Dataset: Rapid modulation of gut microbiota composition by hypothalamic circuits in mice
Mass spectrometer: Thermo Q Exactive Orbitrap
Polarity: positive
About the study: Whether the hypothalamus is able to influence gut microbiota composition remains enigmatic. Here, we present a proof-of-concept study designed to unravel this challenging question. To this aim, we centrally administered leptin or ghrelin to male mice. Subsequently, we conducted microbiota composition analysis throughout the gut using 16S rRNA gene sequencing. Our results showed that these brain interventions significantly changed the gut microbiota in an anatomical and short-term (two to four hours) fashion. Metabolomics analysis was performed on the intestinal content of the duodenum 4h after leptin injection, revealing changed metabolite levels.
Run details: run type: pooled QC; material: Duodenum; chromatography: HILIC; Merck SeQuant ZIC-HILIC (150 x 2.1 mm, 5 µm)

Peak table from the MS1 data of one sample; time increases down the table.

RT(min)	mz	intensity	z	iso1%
12.94	177.0870	1.3e6	-	-
12.94	331.1972	2.4e5	-	-
12.94	116.1070	2.4e5	-	-
12.94	262.1031	8.5e4	-	-
12.94	335.1558	7.4e4	-	-
12.94	358.1715	6.3e4	-	-
12.94	362.1663	5.0e4	-	-
12.99	266.1596	1.2e6	1	8
12.99	350.7335	1.2e6	2	36
12.99	358.2081	6.7e5	-	-
12.99	700.4601	5.6e5	-	-
12.99	88.1121	4.8e5	-	-
12.99	240.0953	3.5e5	-	-
12.99	252.1439	1.8e5	-	-
12.99	172.0716	7.0e4	-	-
12.99	130.0611	6.9e4	-	-
12.99	659.3878	6.3e4	1	47
12.99	141.9582	5.6e4	-	-
12.99	465.2813	4.9e4	-	-
13.04	133.0607	1.4e6	-	-
13.04	343.2085	2.9e5	-	-
13.04	457.2764	1.3e5	-	-
13.04	177.1023	1.3e5	-	-
13.04	421.2552	8.9e4	-	-
13.04	655.8705	7.1e4	-	-
13.04	136.0968	6.0e4	-	-
13.04	331.1605	5.1e4	-	-
13.04	86.0235	5.0e4	-	-
13.10	258.1098	5.8e5	-	-
13.10	439.2661	3.5e5	1	21
13.10	517.7745	2.6e5	2	67
13.10	235.0923	2.2e5	-	-
13.10	142.9481	1.8e5	-	-
13.10	278.1344	1.7e5	-	-
13.10	198.0889	1.5e5	-	-
13.10	415.1927	1.2e5	-	-
13.10	81.0481	1.0e5	-	-
13.10	286.1871	8.3e4	-	-
13.10	414.1978	7.7e4	-	-
13.15	169.0971	1.0e6	1	8
13.15	152.0706	2.3e5	-	-
13.15	612.2729	2.1e5	-	-
13.15	319.1244	1.4e5	-	-
13.15	319.1608	1.3e5	-	-
13.15	444.3178	7.7e4	-	-
13.15	118.0907	5.9e4	-	-
13.15	100.0393	5.3e4	-	-
13.15	234.9565	5.1e4	-	-
13.15	151.0865	4.7e4	-	-
13.20	100.0757	1.6e6	-	-
13.20	248.1239	1.1e6	-	-
13.20	204.0979	6.0e5	-	-
13.20	430.3021	2.5e5	-	-
13.20	387.2710	1.5e5	-	-
13.20	469.2768	1.5e5	-	-
13.20	276.1187	1.2e5	-	-
13.20	345.2129	1.0e5	-	-
13.20	420.2089	9.2e4	-	-
13.20	419.2414	9.0e4	-	-
13.20	434.7795	7.3e4	-	-
13.20	224.1128	6.2e4	-	-
13.20	115.0632	6.2e4	-	-
13.20	317.1451	5.3e4	-	-
13.20	547.3238	5.1e4	-	-
13.26	373.2805	5.7e5	1	20
13.26	401.2867	3.4e5	-	-
13.26	60.0811	1.9e5	-	-
13.26	484.3240	1.7e5	-	-
13.26	368.2289	1.5e5	-	-
13.26	110.0711	9.9e4	-	-
13.26	346.1716	8.5e4	-	-
13.26	107.9668	7.2e4	-	-
13.26	124.0757	6.9e4	-	-
13.26	242.6653	6.3e4	-	-
13.26	138.9953	6.0e4	-	-
13.26	323.1017	5.9e4	-	-
13.31	601.3342	2.2e5	1	30
13.31	375.2236	1.4e5	-	-
13.31	226.0121	4.7e4	-	-
13.36	540.3138	2.3e5	-	-
13.42	104.1069	1.7e6	1	5
13.42	257.9966	1.2e6	-	-
13.42	76.0393	1.1e6	-	-
13.42	83.0628	8.4e5	1	8
13.42	84.0574	6.4e5	-	-
13.42	83.0580	4.8e5	-	-
13.42	83.0398	2.4e5	-	-
13.42	276.6606	2.4e5	-	-
13.42	443.5880	1.9e5	-	-
13.42	71.0714	1.2e5	-	-
13.42	552.3136	1.0e5	-	-
13.47	794.2964	8.7e5	1	29
13.47	98.9833	7.4e5	-	-
13.47	67.0417	5.6e5	1	7
13.47	71.0724	4.9e5	-	-
13.47	553.1680	4.2e5	-	-
13.47	166.0263	2.7e5	-	-
13.47	131.0814	2.6e5	-	-
13.47	166.0616	2.3e5	-	-
13.47	64.7772	2.1e5	-	-
13.47	60.0803	2.1e5	-	-
13.47	140.0106	9.2e4	-	-
13.53	308.0903	1.4e6	-	-
13.53	382.2259	8.6e5	2	40
13.53	83.0804	2.8e5	-	-
13.53	387.2959	2.7e5	-	-
13.53	591.3496	2.3e5	-	-
13.53	542.1727	2.0e5	-	-
13.53	173.1285	1.1e5	-	-
13.53	221.0179	1.0e5	-	-
13.53	358.0347	9.6e4	-	-
13.53	130.1087	8.2e4	-	-
13.53	81.0642	6.5e4	-	-
13.53	199.1804	6.0e4	-	-
13.58	266.1595	6.6e5	-	-
13.58	138.1025	5.7e5	1	10
13.58	515.3548	3.7e5	-	-
13.58	60.0810	2.2e5	-	-
13.58	187.1442	1.2e5	-	-
13.58	305.1451	1.0e5	-	-
13.63	163.0712	6.8e5	-	-
13.63	368.2288	5.5e5	-	-
13.63	264.1181	1.2e5	-	-
13.69	275.1346	1.5e6	-	-
13.69	387.2709	6.5e5	1	16
13.69	79.0291	6.2e5	-	-
13.69	204.0978	3.0e5	-	-
13.69	608.0884	2.6e5	-	-
13.69	138.0581	2.4e5	-	-
13.69	625.1150	2.4e5	-	-
13.69	451.2656	8.6e4	-	-
13.69	147.0762	8.3e4	-	-
13.69	545.3294	7.6e4	-	-
13.69	416.2862	7.0e4	-	-
13.69	321.1399	6.7e4	-	-
13.69	204.1342	5.5e4	-	-
13.69	521.5118	5.2e4	-	-
13.69	444.3175	4.9e4	-	-
13.74	100.0756	1.7e6	-	-
13.74	456.3178	3.1e5	1	21
13.74	542.0682	1.7e5	-	-
13.74	152.0705	8.1e4	-	-
13.74	182.0924	7.1e4	-	-
13.74	458.3078	6.4e4	-	-
13.74	204.0864	5.8e4	-	-
13.74	366.2131	5.3e4	-	-
13.74	172.1331	4.9e4	-	-
13.74	362.1665	4.7e4	-	-
13.79	74.0601	7.3e5	-	-
13.79	261.1190	6.2e5	-	-
13.79	220.0926	3.9e5	-	-
13.79	372.2237	3.0e5	-	-
13.79	283.1010	1.8e5	-	-
13.79	324.0587	1.3e5	-	-
13.79	517.3342	1.3e5	-	-
13.79	142.9480	6.9e4	-	-
13.85	437.2504	6.7e5	1	25
13.85	329.1928	3.7e5	-	-
13.85	430.3021	1.5e5	1	22
13.85	219.1288	1.1e5	-	-
13.85	613.3434	8.8e4	2	79
13.85	291.1296	8.7e4	-	-
13.85	132.0965	7.9e4	-	-
13.90	83.0576	4.0e5	-	-
13.90	374.1819	3.5e5	-	-
13.90	190.0822	2.1e5	-	-
13.90	142.0264	1.7e5	-	-
13.90	81.0423	1.4e5	-	-
13.90	351.7000	9.3e4	-	-
13.90	90.9766	8.8e4	-	-
13.90	474.2916	8.0e4	-	-
13.90	419.2403	7.4e4	-	-
13.90	228.6627	5.7e4	-	-
13.90	501.3397	5.6e4	-	-
13.90	172.1524	4.8e4	-	-
13.96	193.0819	1.1e6	-	-
13.96	234.1083	8.2e5	-	-
13.96	256.0901	1.9e5	-	-
13.96	560.3189	1.3e5	1	37
13.96	294.1292	1.1e5	-	-
13.96	429.2453	6.3e4	-	-
14.01	303.1449	5.9e5	1	14
14.01	245.1858	4.9e5	-	-
14.01	387.2711	3.8e5	-	-
14.01	340.1976	3.0e5	-	-
14.01	345.2492	8.5e4	-	-
14.01	411.2347	8.0e4	-	-
14.06	425.2504	3.3e5	-	-
14.06	247.1035	1.7e5	-	-
14.06	360.1663	7.5e4	-	-
14.06	302.2183	6.1e4	-	-
14.12	359.2648	6.9e5	-	-
14.12	334.6624	2.6e5	2	24
14.12	470.3083	8.8e4	-	-
14.12	513.3392	6.6e4	-	-
14.12	351.1504	6.4e4	-	-
14.12	430.7402	6.3e4	-	-
14.12	473.3076	5.0e4	-	-
14.17	76.0393	8.3e5	-	-
14.17	79.9898	6.6e5	-	-
14.17	460.3125	5.7e5	1	26
14.17	220.0926	4.3e5	-	-
14.17	456.2925	3.6e5	1	24
14.17	61.0399	3.0e5	-	-
14.17	379.1455	2.4e5	-	-
14.17	391.2367	2.0e5	-	-
14.17	228.6499	1.7e5	-	-
14.17	107.9668	1.1e5	-	-
14.17	614.8426	1.1e5	2	57
14.17	362.7583	1.0e5	-	-
14.17	534.3036	9.7e4	-	-
14.17	462.2734	7.9e4	-	-
14.17	361.2077	7.8e4	-	-
14.17	405.2272	6.4e4	-	-
14.17	404.1926	6.2e4	-	-
14.17	398.2030	6.0e4	-	-
14.17	515.7751	5.3e4	-	-
14.17	118.0906	4.9e4	-	-
14.17	126.0219	4.9e4	-	-
14.17	599.8371	4.8e4	-	-
14.17	267.6548	4.7e4	-	-
14.23	124.1001	6.5e5	-	-
14.23	363.2055	2.2e5	-	-
14.23	614.3867	2.2e5	1	31
14.23	441.2454	1.5e5	1	21
14.23	231.1701	1.2e5	-	-
14.23	417.2452	9.3e4	-	-
14.23	423.2595	9.2e4	-	-
14.23	378.1615	8.7e4	-	-
14.23	136.0481	5.1e4	-	-
14.23	484.2507	5.0e4	-	-
14.23	148.0968	4.7e4	-	-
14.28	141.1134	8.3e5	-	-
14.28	301.1867	5.6e5	-	-
14.28	86.0964	4.4e5	-	-
14.28	545.3040	2.5e5	-	-
14.28	181.9881	2.0e5	-	-
14.28	482.2720	1.6e5	-	-
14.28	486.3034	1.4e5	1	18
14.28	569.2674	1.3e5	-	-
14.28	420.1625	1.1e5	-	-
14.28	468.2563	8.9e4	-	-
14.28	132.1071	7.8e4	-	-
14.28	532.2693	7.6e4	-	-
14.28	209.9459	7.2e4	-	-
14.28	148.9934	6.2e4	-	-
14.28	223.9882	5.8e4	-	-
14.28	292.6917	5.2e4	-	-
14.28	90.0580	5.2e4	-	-
14.28	271.0744	4.8e4	-	-
14.28	199.9752	4.8e4	-	-
14.28	467.2608	4.8e4	-	-
14.34	100.0757	1.7e6	-	-
14.34	88.0757	9.9e5	-	-
14.34	74.0601	6.9e5	1	5
14.34	342.1557	5.8e5	1	20
14.34	370.2081	2.1e5	-	-
14.34	360.2684	1.3e5	-	-
14.34	632.3393	1.1e5	1	29
14.34	506.2731	9.2e4	-	-
14.34	684.2553	7.4e4	-	-
14.34	466.2774	6.4e4	-	-
14.39	105.0423	1.7e6	-	-
14.39	373.2552	4.1e5	-	-
14.39	379.2045	2.4e5	-	-
14.39	533.3287	2.3e5	-	-
14.39	427.2603	9.3e4	-	-
14.39	331.2335	8.4e4	-	-
14.39	180.1360	6.2e4	-	-
14.39	446.2966	5.1e4	-	-
14.44	269.1605	1.4e6	-	-
14.44	340.1975	1.0e6	1	15
14.44	536.2539	2.0e5	-	-
14.44	498.2672	8.6e4	-	-
14.44	156.0767	6.1e4	-	-
14.50	84.0574	6.1e5	1	8
14.50	607.2290	1.5e5	-	-
14.50	389.2388	5.3e4	-	-
14.55	184.0623	1.0e6	-	-
14.55	76.0393	7.7e5	-	-
14.55	184.0867	7.4e5	-	-
14.55	83.0577	7.1e5	-	-
14.55	67.0418	5.6e5	1	9
14.55	384.7715	5.1e5	2	42
14.55	66.0340	2.7e5	-	-
14.55	83.0646	2.6e5	-	-
14.55	83.0803	2.4e5	-	-
14.55	132.0984	2.0e5	-	-
14.55	326.1816	1.9e5	-	-
14.55	184.0530	1.7e5	-	-
14.55	367.1079	1.4e5	-	-
14.55	83.0554	1.2e5	-	-
14.55	294.2534	1.1e5	-	-
14.55	393.2239	8.3e4	-	-
14.55	82.0526	7.5e4	-	-
14.55	107.0604	6.5e4	-	-
14.61	185.0706	1.2e6	-	-
14.61	124.9997	9.9e5	-	-
14.61	389.1207	9.8e5	1	12
14.61	222.0289	8.4e5	-	-
14.61	166.0262	4.1e5	-	-
14.61	98.9835	3.3e5	-	-
14.61	572.1872	3.0e5	-	-
14.61	733.2709	2.0e5	-	-
14.61	469.6627	1.8e5	2	61
14.61	394.0985	1.7e5	2	50
14.61	485.6318	1.6e5	-	-
14.61	91.7833	1.6e5	-	-
14.61	561.1959	1.4e5	2	79
14.61	140.0107	1.3e5	-	-
14.61	110.0200	1.3e5	-	-
14.61	770.8455	1.2e5	-	-
14.61	441.1753	1.2e5	-	-
14.61	652.7292	1.0e5	-	-
14.61	283.9977	9.1e4	-	-
14.61	286.5968	9.0e4	-	-
14.61	231.5461	7.7e4	-	-
14.61	480.6537	6.5e4	-	-
14.61	770.8844	6.1e4	-	-
14.61	467.0639	5.2e4	-	-
14.61	92.0024	5.2e4	-	-
14.61	96.0572	5.1e4	-	-
14.66	150.0583	1.0e6	-	-
14.66	184.0803	8.8e5	-	-
14.66	74.0600	6.5e5	-	-
14.66	184.0599	5.6e5	-	-
14.66	184.0055	5.2e5	-	-
14.66	60.0811	2.8e5	-	-
14.66	302.5654	2.2e5	-	-
14.66	184.0892	2.1e5	-	-
14.66	83.0562	2.0e5	-	-
14.66	427.1052	1.1e5	-	-
14.66	325.0242	7.5e4	-	-
14.66	405.0931	7.4e4	-	-
14.66	378.1302	7.1e4	-	-
14.66	224.0272	6.6e4	-	-
14.66	759.5715	6.2e4	-	-
14.66	161.0920	6.1e4	-	-
14.66	427.2293	4.8e4	-	-
14.71	474.2667	3.6e5	-	-
14.71	359.2395	3.0e5	-	-
14.71	184.1423	2.7e5	-	-
14.71	278.1601	2.5e5	-	-
14.71	83.0399	2.3e5	-	-
14.71	415.1754	1.5e5	-	-
14.71	184.1373	1.1e5	-	-
14.71	442.2763	9.2e4	-	-
14.71	241.6577	7.5e4	-	-
14.71	377.2208	6.8e4	-	-
14.71	158.1538	6.5e4	-	-
14.71	496.3390	6.0e4	-	-
14.71	315.1423	5.0e4	-	-
14.76	214.6468	3.7e5	-	-
14.76	62.0602	3.4e5	-	-
14.82	269.1604	1.4e6	1	14
14.82	428.2863	9.0e5	1	16
14.82	154.1338	2.2e5	-	-
14.82	389.2497	2.1e5	-	-
14.82	83.0804	2.0e5	-	-
14.82	83.0569	1.9e5	-	-
14.82	383.2032	1.4e5	-	-
14.82	458.2968	9.5e4	-	-
14.82	452.2265	9.3e4	-	-
14.82	786.5998	7.4e4	-	-
14.82	352.1973	7.3e4	-	-
14.87	385.2551	1.7e5	1	16
14.87	440.2195	1.6e5	-	-
14.87	438.2108	1.3e5	-	-
14.87	373.2551	1.2e5	-	-
14.87	227.6547	9.9e4	-	-
14.87	454.3017	8.3e4	-	-
14.87	423.2345	8.3e4	-	-
14.87	460.2330	6.4e4	-	-
14.87	505.2529	5.8e4	-	-
14.87	487.0877	5.6e4	-	-
14.87	96.0573	5.1e4	-	-
14.87	416.2859	5.0e4	-	-
14.87	274.0422	5.0e4	-	-
14.92	88.0757	1.1e6	-	-
14.92	331.2334	8.1e5	1	18
14.92	90.0913	5.9e5	-	-
14.92	356.1922	5.3e5	-	-
14.92	300.6820	2.4e5	-	-
14.92	453.2451	7.4e4	-	-
14.98	374.2392	6.6e5	-	-
14.98	395.2283	5.2e5	1	18
14.98	365.2178	4.2e5	-	-
14.98	634.3221	2.9e5	1	30
14.98	466.2652	1.6e5	-	-
14.98	70.0652	1.2e5	-	-
14.98	340.1974	1.0e5	-	-
14.98	257.1602	5.1e4	-	-
15.03	457.2400	2.0e5	-	-
15.03	317.6647	1.1e5	-	-
15.03	225.1231	7.5e4	-	-
15.09	157.0607	4.6e5	1	8
15.09	262.0504	2.6e5	-	-
15.09	304.0223	2.5e5	-	-
15.09	169.0607	1.2e5	-	-
15.09	133.0277	1.2e5	-	-
